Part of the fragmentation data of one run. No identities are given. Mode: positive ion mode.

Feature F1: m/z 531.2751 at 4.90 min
mz = [91.0557, 100.1126, 117.1403, 119.0858, 120.0891, 133.0649]
intensity = [3, 2, 4, 100, 10, 13]

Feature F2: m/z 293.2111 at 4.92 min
mz = [81.0705, 93.0705, 95.0861, 97.1017, 105.0703, 107.0859, 109.0664, 119.0858, 125.0963, 133.0649, 133.1013, 189.1120, 275.2004, 293.2154]
intensity = [88, 38, 35, 85, 34, 48, 53, 33, 87, 64, 34, 73, 100, 62]

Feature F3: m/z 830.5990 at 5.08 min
mz = [81.0712, 242.2480, 263.2365, 280.2634, 281.2672, 298.2273, 298.2740, 299.2774, 316.2844, 317.1833, 318.3054, 447.3480, 537.3016, 538.3148]
intensity = [2, 12, 7, 20, 6, 3, 100, 22, 9, 2, 3, 4, 5, 2]

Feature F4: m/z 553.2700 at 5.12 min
mz = [81.0710, 89.0611, 93.0709, 95.0869, 97.1024, 107.0863, 111.0830, 123.1185, 125.0600, 155.0118, 190.2114, 198.9767, 544.8447, 553.2778]
intensity = [8, 6, 5, 5, 3, 5, 4, 6, 4, 6, 4, 6, 4, 100]

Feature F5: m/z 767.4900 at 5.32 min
mz = [81.0705, 93.0706, 95.0860, 121.1012, 176.9926, 184.0736, 195.0030, 196.0066, 421.2321, 573.4891, 595.4693, 596.4745]
intensity = [4, 2, 4, 2, 5, 9, 100, 4, 9, 3, 7, 4]

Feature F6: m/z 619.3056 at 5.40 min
mz = [85.1027, 87.0451, 89.0603, 117.0925, 133.0861, 177.1124, 239.0902, 265.1049, 287.0544, 499.3606, 500.3644, 539.3616, 540.4560, 619.3101]
intensity = [1, 1, 11, 1, 6, 2, 1, 1, 2, 14, 5, 1, 2, 100]

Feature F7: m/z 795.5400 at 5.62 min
mz = [81.0709, 86.0970, 125.0013, 146.9832, 162.9580, 184.0735, 185.0790, 333.1541, 500.3215, 611.4373, 735.4478, 736.4447, 737.4586, 795.5435]
intensity = [1, 11, 2, 2, 4, 39, 1, 1, 2, 1, 1, 1, 2, 100]

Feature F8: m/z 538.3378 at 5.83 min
mz = [85.1018, 89.0602, 133.0861, 177.1123, 283.2630, 284.2664, 413.3238, 414.3270, 415.3297, 457.3499, 458.3533, 459.3558]
intensity = [3, 15, 9, 3, 44, 10, 100, 28, 3, 33, 26, 6]

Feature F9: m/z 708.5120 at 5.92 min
mz = [327.0778, 383.1406, 384.1439, 439.2033, 440.2065, 495.2657, 496.2692, 497.2720, 551.3283, 552.3318, 607.3911, 608.3940, 663.4534, 664.4567]
intensity = [11, 30, 9, 57, 19, 100, 41, 6, 51, 24, 53, 29, 39, 25]

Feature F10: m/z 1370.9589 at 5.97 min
mz = [327.0775, 383.1404, 384.1443, 439.2032, 440.2065, 495.2658, 496.2690, 551.3284, 552.3318, 607.3911, 608.3942, 663.4533, 664.4567, 708.5113]
intensity = [5, 19, 4, 51, 14, 100, 30, 46, 16, 40, 16, 60, 27, 5]

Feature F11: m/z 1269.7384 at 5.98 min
mz = [461.2322, 547.2704, 548.2739, 607.2917, 608.2946, 609.2962]
intensity = [3, 19, 7, 100, 39, 4]

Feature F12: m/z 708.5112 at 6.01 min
mz = [327.0776, 383.1404, 384.1438, 439.2032, 440.2065, 495.2658, 496.2693, 551.3284, 552.3320, 607.3911, 608.3940, 609.3970, 663.4532, 664.4570]
intensity = [10, 25, 8, 50, 19, 100, 43, 51, 26, 53, 32, 6, 41, 27]

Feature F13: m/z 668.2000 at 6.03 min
mz = [492.0990, 493.1014, 494.1530, 495.1565, 496.1512, 506.1120, 521.1391, 522.1420, 523.1422, 580.1898, 608.1841, 609.1872, 610.1835, 668.2012]
intensity = [3, 3, 41, 16, 17, 3, 5, 5, 3, 3, 100, 49, 47, 2]

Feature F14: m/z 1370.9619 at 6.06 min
mz = [327.0788, 383.1405, 439.2031, 440.2060, 495.2656, 496.2694, 551.3284, 552.3319, 607.3912, 608.3940, 663.4532, 664.4570, 708.5118, 709.5157]
intensity = [4, 17, 45, 11, 100, 27, 58, 18, 51, 20, 84, 35, 8, 4]

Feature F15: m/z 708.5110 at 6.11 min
mz = [327.0775, 383.1405, 384.1440, 439.2031, 440.2061, 495.2658, 496.2690, 497.2716, 551.3284, 552.3320, 607.3911, 608.3940, 663.4533, 664.4572]
intensity = [11, 30, 9, 55, 19, 100, 40, 6, 51, 25, 50, 26, 44, 23]

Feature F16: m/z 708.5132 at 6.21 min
mz = [87.0454, 327.0776, 383.1407, 384.1517, 439.2038, 440.2064, 495.2657, 496.2690, 551.3285, 552.3328, 607.3913, 608.3940, 663.4528, 664.4551]
intensity = [7, 11, 32, 11, 62, 19, 100, 42, 54, 22, 52, 25, 37, 19]

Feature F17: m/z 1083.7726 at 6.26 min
mz = [117.0925, 127.9149, 326.2529, 609.6951, 1083.7749]
intensity = [5, 4, 5, 5, 100]

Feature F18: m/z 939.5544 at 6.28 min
mz = [165.1157, 497.1933, 498.1932, 556.1948, 557.1999, 558.2067, 569.2155, 597.2075, 629.2242, 630.2272, 631.2360, 661.2512, 662.2529, 663.2610]
intensity = [16, 15, 5, 75, 37, 6, 5, 10, 100, 62, 11, 59, 33, 9]

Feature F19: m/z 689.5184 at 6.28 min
mz = [81.0712, 95.0866, 97.1024, 109.1024, 184.0752, 189.1144, 369.2337, 575.5119, 689.5173]
intensity = [1, 1, 1, 1, 1, 1, 1, 1, 100]

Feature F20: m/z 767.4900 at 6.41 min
mz = [81.0713, 93.0714, 95.0861, 97.1026, 121.1013, 184.0734, 195.0030, 262.2538, 311.2578, 335.2580, 489.2815, 573.4885, 595.4699, 767.4972]
intensity = [7, 4, 8, 4, 5, 14, 100, 5, 9, 8, 4, 4, 7, 21]

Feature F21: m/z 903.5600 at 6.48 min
mz = [126.1037, 409.2081, 423.2231, 450.2110, 522.2320, 549.2219, 550.2291, 551.2355, 581.2395, 582.2437, 583.2507, 625.2780, 626.2769, 861.5549]
intensity = [5, 5, 5, 6, 6, 20, 14, 5, 100, 93, 38, 17, 11, 6]

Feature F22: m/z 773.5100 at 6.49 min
mz = [81.0712, 85.0297, 93.0714, 95.0866, 109.1023, 123.1181, 135.1185, 184.0760, 309.2812, 495.2936, 496.3054, 519.2933, 520.3037, 773.5150]
intensity = [3, 3, 3, 4, 3, 4, 4, 34, 3, 26, 7, 12, 4, 100]

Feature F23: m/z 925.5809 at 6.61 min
mz = [95.0873, 347.0971, 405.1411, 483.2991, 521.3103, 553.4003, 629.2322, 630.2358, 645.3544, 683.3566, 684.3803, 763.5508, 917.5651, 925.5875]
intensity = [4, 4, 5, 4, 5, 4, 4, 5, 12, 22, 6, 4, 5, 100]

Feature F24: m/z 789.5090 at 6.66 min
mz = [81.0713, 95.0869, 109.1028, 184.0736, 198.9743, 199.0245, 489.2927, 511.2879, 512.2920, 533.2722, 534.2750, 613.4791, 614.4957, 789.5118]
intensity = [2, 2, 1, 3, 6, 2, 1, 13, 5, 17, 7, 4, 2, 100]

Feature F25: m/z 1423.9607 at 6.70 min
mz = [313.1805, 539.1247, 539.2416, 540.2448, 553.3894, 554.4031, 615.2598, 893.5543, 894.5583]
intensity = [10, 3, 100, 32, 13, 4, 7, 19, 14]

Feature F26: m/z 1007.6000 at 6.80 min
mz = [92.9162, 262.0871, 295.6967, 330.9478, 340.8563, 429.4167, 497.3164, 659.3672, 683.3751, 684.3780, 939.6013, 940.6050, 941.6260, 952.2454]
intensity = [2, 3, 3, 3, 3, 3, 4, 4, 16, 4, 100, 62, 11, 3]

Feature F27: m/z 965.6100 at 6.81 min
mz = [85.0296, 91.0404, 97.0297, 263.7410, 279.1154, 335.9362, 372.9613, 439.0006, 521.3177, 683.3748, 684.3763, 685.3887, 687.3679, 965.6228]
intensity = [10, 7, 7, 6, 8, 6, 7, 8, 9, 28, 10, 12, 11, 100]

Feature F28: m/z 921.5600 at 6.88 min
mz = [450.2131, 497.2545, 498.2686, 550.2237, 555.2664, 570.2973, 581.2396, 582.2444, 583.2551, 599.2639, 625.2762, 642.2734, 643.2875, 644.2897]
intensity = [11, 100, 35, 11, 9, 28, 78, 65, 21, 30, 27, 14, 32, 9]

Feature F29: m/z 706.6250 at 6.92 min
mz = [81.0713, 83.0868, 85.1026, 89.0603, 95.0870, 134.9819, 255.2319, 256.2351, 269.2480, 283.2630, 284.2668, 311.2996, 595.4705, 596.4851]
intensity = [4, 4, 5, 10, 5, 11, 68, 13, 14, 100, 22, 6, 16, 4]

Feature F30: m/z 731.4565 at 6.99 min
mz = [79.0555, 81.0714, 83.0867, 93.0713, 95.0870, 109.1024, 121.1029, 134.9819, 184.0761, 309.2787, 603.5336, 618.4661, 619.4697, 620.4721]
intensity = [9, 22, 6, 12, 25, 10, 12, 100, 14, 66, 20, 10, 77, 36]

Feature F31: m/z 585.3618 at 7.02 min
mz = [84.0823, 95.0865, 127.1247, 263.2026, 281.2483, 295.1743, 312.1730, 313.1805, 314.1844, 345.1133, 345.1528, 346.1561, 347.1572, 585.3631]
intensity = [5, 2, 4, 5, 10, 5, 8, 100, 23, 4, 97, 20, 6, 14]

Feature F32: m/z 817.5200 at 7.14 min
mz = [81.0714, 87.0454, 95.0869, 109.1025, 121.1028, 151.0774, 191.1098, 353.2728, 533.2823, 539.3270, 579.2875, 591.4948, 592.4972, 661.4728]
intensity = [18, 7, 9, 14, 7, 22, 30, 18, 24, 14, 9, 100, 48, 6]

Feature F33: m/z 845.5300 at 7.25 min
mz = [81.0714, 95.0861, 146.9817, 262.2531, 280.2632, 497.3080, 521.3089, 522.3115, 595.4835, 664.6218, 665.6276, 777.5484, 778.5493, 779.5538]
intensity = [6, 7, 13, 9, 9, 13, 27, 7, 6, 8, 11, 100, 64, 13]

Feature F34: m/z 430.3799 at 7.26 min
mz = [90.9781, 136.0883, 137.0976, 149.0982, 158.9664, 163.1120, 164.0833, 165.0911, 166.0945, 177.0934, 191.1097, 205.1223, 311.2999, 430.3804]
intensity = [6, 5, 3, 4, 3, 5, 44, 100, 15, 4, 4, 14, 4, 74]

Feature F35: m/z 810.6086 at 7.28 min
mz = [81.0710, 83.0866, 85.1024, 86.0979, 95.0866, 117.0925, 184.0736, 255.2356, 262.2552, 283.2672, 313.2732, 500.3293, 551.5110, 810.6061]
intensity = [1, 1, 1, 1, 2, 1, 14, 1, 1, 2, 11, 1, 4, 100]

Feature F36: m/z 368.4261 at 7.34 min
mz = [83.0869, 88.0762, 95.0871, 102.0929, 116.1086, 324.3257, 325.3329, 327.2346]
intensity = [24, 100, 26, 53, 23, 86, 16, 30]

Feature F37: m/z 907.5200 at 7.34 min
mz = [495.1655, 496.1686, 497.1689, 541.2081, 542.2098, 553.2216, 569.2031, 570.2060, 571.2052, 597.1968, 598.1995, 628.2159, 629.2213, 630.2220]
intensity = [28, 25, 12, 22, 11, 29, 100, 53, 15, 20, 11, 42, 73, 38]

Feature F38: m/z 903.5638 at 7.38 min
mz = [459.2276, 473.2334, 515.2411, 516.2587, 549.2219, 575.2653, 576.2693, 581.2375, 582.2432, 583.2617, 625.2805, 661.3010, 662.3199, 903.5718]
intensity = [22, 40, 30, 22, 20, 90, 51, 100, 54, 23, 19, 58, 22, 19]

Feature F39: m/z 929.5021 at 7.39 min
mz = [574.1814, 575.1880, 576.1904, 577.1837, 591.1844, 592.1908, 593.2042, 619.1887, 620.1919, 651.2056, 652.2077, 653.2133, 792.6080, 793.5934]
intensity = [64, 100, 42, 15, 22, 12, 4, 12, 7, 44, 14, 7, 12, 16]

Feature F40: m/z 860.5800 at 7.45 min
mz = [104.9940, 482.3154, 635.4622, 792.3849, 792.5953, 793.5988, 794.6002, 814.5936]
intensity = [3, 2, 4, 3, 100, 57, 11, 2]

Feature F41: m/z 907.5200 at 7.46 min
mz = [495.1656, 496.1678, 497.1686, 541.2134, 553.2216, 554.2260, 569.2031, 570.2056, 571.2135, 597.1993, 598.2116, 628.2167, 629.2214, 630.2205]
intensity = [34, 33, 14, 17, 50, 19, 83, 55, 12, 18, 11, 80, 100, 52]

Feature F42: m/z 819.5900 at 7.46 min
mz = [81.0710, 89.0611, 158.1194, 184.0752, 363.1970, 431.2640, 432.2666, 443.2672, 499.3273, 753.4601, 801.5807, 802.5988, 803.6076, 819.5966]
intensity = [6, 5, 5, 6, 7, 22, 6, 5, 7, 6, 31, 21, 7, 100]

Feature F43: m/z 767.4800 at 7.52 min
mz = [81.0713, 95.0870, 176.9947, 184.0733, 194.9784, 195.0030, 196.0095, 227.2005, 255.2318, 256.2394, 283.2635, 575.5146, 595.4676, 596.4837]
intensity = [4, 4, 4, 8, 3, 100, 3, 4, 14, 4, 7, 3, 7, 3]

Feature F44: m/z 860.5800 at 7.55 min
mz = [104.9937, 109.1026, 635.4649, 636.4810, 792.5952, 793.5991, 794.6037]
intensity = [3, 2, 9, 4, 100, 62, 11]

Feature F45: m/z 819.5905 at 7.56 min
mz = [87.0453, 172.0982, 295.1343, 363.1984, 463.2904, 567.3898, 591.5049, 651.4508, 751.4429, 753.4565, 787.5788, 801.5815, 802.5823, 819.5927]
intensity = [3, 4, 5, 13, 5, 4, 3, 10, 4, 9, 4, 30, 25, 100]

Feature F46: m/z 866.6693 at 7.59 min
mz = [117.0920, 175.1355, 184.0759, 276.7016, 457.6745, 459.4136, 477.0852, 500.3281, 641.5154, 662.5527, 696.7579, 797.7875, 866.6686]
intensity = [1, 1, 1, 1, 1, 1, 1, 1, 1, 1, 1, 1, 100]

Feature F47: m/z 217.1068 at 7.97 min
mz = [86.0606, 87.0455, 101.0612, 111.0456, 154.9435, 155.0703, 155.9769, 158.0812, 172.9530, 173.0836, 176.9746, 190.9655, 194.9461, 217.1061]
intensity = [26, 50, 17, 19, 15, 83, 16, 100, 48, 34, 14, 20, 14, 82]

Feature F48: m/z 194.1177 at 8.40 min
mz = [107.0508, 109.9604, 135.0461, 136.0495, 141.9725, 142.9803, 149.9638, 150.0572, 170.9757, 172.9529, 172.9800, 178.0528, 188.9278, 194.1208]
intensity = [3, 4, 53, 5, 5, 6, 7, 9, 9, 6, 5, 14, 7, 100]

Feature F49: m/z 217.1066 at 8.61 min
mz = [83.0506, 87.0455, 111.0444, 129.0562, 155.0702, 157.0282, 158.0317, 158.0811, 172.9549, 173.0809, 193.9495, 194.9436, 195.9467, 217.1059]
intensity = [9, 14, 28, 14, 64, 25, 10, 21, 9, 28, 10, 100, 10, 59]

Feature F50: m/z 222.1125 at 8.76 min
mz = [113.9652, 119.0496, 132.9605, 135.0449, 137.9660, 155.9748, 156.9823, 159.9711, 163.0414, 174.9934, 177.9565, 178.1226, 200.9724, 222.1159]
intensity = [14, 23, 14, 9, 20, 100, 36, 17, 15, 26, 77, 27, 96, 57]

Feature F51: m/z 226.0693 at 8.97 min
mz = [86.0612, 90.9772, 128.9517, 158.0813, 159.0869, 163.9424, 165.0437, 170.0832, 181.9538, 184.9720, 186.9585, 203.9415, 208.0635, 208.9457]
intensity = [6, 38, 5, 100, 12, 16, 9, 10, 11, 12, 9, 6, 11, 6]

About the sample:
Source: Zea mays
Mass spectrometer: Q-Exactive
Run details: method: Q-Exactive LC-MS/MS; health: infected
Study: 3D-Maize I
MassIVE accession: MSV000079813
